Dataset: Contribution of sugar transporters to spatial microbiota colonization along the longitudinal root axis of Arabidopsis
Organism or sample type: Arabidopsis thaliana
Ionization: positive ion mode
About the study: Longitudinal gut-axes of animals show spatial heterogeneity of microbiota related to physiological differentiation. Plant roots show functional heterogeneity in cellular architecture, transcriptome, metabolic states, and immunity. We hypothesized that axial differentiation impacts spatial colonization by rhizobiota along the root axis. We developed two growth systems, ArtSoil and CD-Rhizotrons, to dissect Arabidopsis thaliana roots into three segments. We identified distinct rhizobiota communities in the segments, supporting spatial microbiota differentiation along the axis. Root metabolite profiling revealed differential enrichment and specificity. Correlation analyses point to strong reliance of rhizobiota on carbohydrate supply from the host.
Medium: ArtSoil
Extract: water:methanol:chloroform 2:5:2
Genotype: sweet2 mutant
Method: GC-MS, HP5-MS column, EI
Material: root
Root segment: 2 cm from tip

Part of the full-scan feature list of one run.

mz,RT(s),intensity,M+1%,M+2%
163.0,306,4.0e4,17,14
176.1,307,3.0e4,16,27
66.0,307,2.7e4,-,-
151.0,308,1.9e5,15,8
258.0,308,4.3e4,21,9
204.1,308,3.9e4,19,9
155.0,308,1.8e4,-,-
64.0,308,1.6e4,-,-
171.1,308,4.5e5,17,8
186.1,308,3.1e4,18,9
184.0,319,2.0e5,11,4
214.0,319,7.4e4,12,5
229.1,319,3.0e4,16,-
103.0,319,2.8e4,-,-
143.0,319,2.4e4,-,-
200.0,321,3.8e5,13,4
75.0,321,8.1e4,-,-
108.0,321,4.8e4,-,-
74.1,321,4.6e4,-,-
89.0,321,4.6e4,-,-
199.0,321,4.1e4,-,-
88.0,321,3.4e4,-,-
80.0,321,2.9e4,-,-
81.0,321,1.9e4,-,-
119.0,321,1.5e4,-,-
191.1,322,4.3e4,19,10
103.0,322,2.9e4,-,-
221.1,324,8.9e4,22,13
281.0,324,8.7e4,28,18
263.1,324,2.3e4,27,-
160.0,324,1.5e4,17,5
126.0,326,1.5e4,-,-
132.1,327,2.4e4,-,-
71.1,330,3.8e4,-,-
85.1,330,2.9e4,-,-
113.0,333,3.3e4,12,-
281.0,337,2.0e4,29,19
85.1,339,2.0e4,-,-
71.1,345,4.7e4,-,-
70.1,345,2.0e4,-,-
